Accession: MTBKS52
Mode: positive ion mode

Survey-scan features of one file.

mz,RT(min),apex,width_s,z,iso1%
528.559,17.38,5.8e1,5,-,-
492.461,17.38,5.4e1,3,-,-
469.938,17.38,5.1e1,13,-,-
690.692,17.39,1.1e2,5,-,-
612.584,17.39,1.1e2,6,-,-
566.890,17.39,8.5e1,12,-,-
556.565,17.39,8.3e1,6,-,-
352.368,17.39,7.7e1,4,-,-
683.716,17.39,3.7e1,3,-,-
1110.813,17.39,2.5e1,3,-,-
666.697,17.40,1.1e2,7,-,-
686.654,17.40,1.1e2,22,-,-
673.639,17.40,1.1e2,4,-,-
656.614,17.40,1.1e2,4,-,-
265.971,17.40,1.1e2,8,-,-
696.662,17.40,7.4e1,7,-,-
468.457,17.40,4.8e1,8,-,-
1042.806,17.40,3.1e1,5,-,-
614.562,17.41,1.0e2,7,-,-
654.621,17.41,9.5e1,6,-,-
589.559,17.41,9.2e1,5,-,-
539.534,17.41,8.1e1,7,-,-
613.557,17.41,6.6e1,3,-,-
505.451,17.41,4.2e1,8,-,-
567.563,17.42,1.0e2,14,-,-
643.585,17.42,9.1e1,14,-,-
670.621,17.42,8.7e1,3,-,-
699.649,17.42,7.2e1,6,-,-
661.636,17.43,1.2e2,10,-,-
510.511,17.43,1.1e2,9,-,-
702.678,17.43,1.0e2,4,-,-
532.480,17.43,7.2e1,3,-,-
712.672,17.43,6.4e1,4,-,-
521.487,17.43,5.8e1,6,-,-
488.411,17.43,3.0e1,8,-,-
663.654,17.44,1.1e2,4,-,-
510.504,17.44,1.1e2,11,-,-
611.617,17.44,1.0e2,4,-,-
728.711,17.44,7.5e1,4,-,-
762.691,17.44,3.4e1,5,-,-
800.782,17.44,2.8e1,7,-,-
581.583,17.45,1.1e2,4,-,-
675.658,17.45,1.1e2,9,-,-
628.588,17.45,1.1e2,5,-,-
665.658,17.45,1.1e2,4,-,-
685.635,17.45,7.7e1,5,-,-
573.509,17.45,6.5e1,6,-,-
115.089,17.45,9.5e1,16,-,-
698.666,17.45,7.6e1,4,-,-
547.487,17.45,6.4e1,4,-,-
802.803,17.45,5.4e1,7,-,-
504.463,17.45,5.1e1,7,-,-
502.440,17.45,2.9e1,4,-,-
549.528,17.46,9.8e1,4,-,-
701.643,17.46,6.6e1,4,-,-
401.944,17.46,3.6e1,5,-,-
693.678,17.47,7.8e1,4,-,-
653.671,17.47,6.7e1,3,-,-
544.486,17.47,5.7e1,7,-,-
527.537,17.47,4.8e1,6,-,-
129.991,17.47,4.2e1,15,-,-
597.500,17.47,4.1e1,4,-,-
627.566,17.48,7.7e1,7,-,-
506.466,17.48,6.3e1,6,-,-
449.384,17.48,2.2e1,4,-,-
570.585,17.49,8.0e1,4,-,-
655.596,17.49,6.8e1,5,-,-
149.934,17.49,2.5e1,4,-,-
549.517,17.50,9.2e1,5,-,-
974.827,17.50,3.1e1,3,-,-
522.509,17.50,1.2e2,14,-,-
560.524,17.50,1.1e2,12,-,-
682.641,17.50,8.6e1,3,-,-
711.652,17.50,5.9e1,3,-,-
764.502,17.50,1.6e1,4,-,-
637.639,17.51,1.1e2,3,-,-
700.681,17.51,9.8e1,6,-,-
496.481,17.51,9.7e1,2,-,-
546.501,17.51,8.5e1,3,-,-
512.521,17.51,8.3e1,9,-,-
561.517,17.51,7.7e1,4,-,-
557.464,17.51,5.4e1,5,-,-
313.233,17.51,2.3e1,4,-,-
629.573,17.52,9.0e1,3,-,-
558.507,17.52,6.6e1,7,-,-
747.710,17.52,5.2e1,5,-,-
663.656,17.53,1.1e2,3,-,-
688.660,17.53,1.1e2,6,-,-
659.621,17.53,1.0e2,5,-,-
563.528,17.53,9.4e1,4,-,-
615.557,17.53,9.2e1,9,-,-
679.670,17.53,9.1e1,3,-,-
586.530,17.53,8.6e1,8,-,-
531.449,17.53,7.0e1,6,-,-
712.678,17.53,6.3e1,9,-,-
484.483,17.53,5.3e1,11,-,-
480.451,17.53,4.7e1,4,-,-
101.073,17.54,1.0e2,7,-,-
551.539,17.54,9.2e1,3,-,-
704.701,17.54,9.0e1,5,-,-
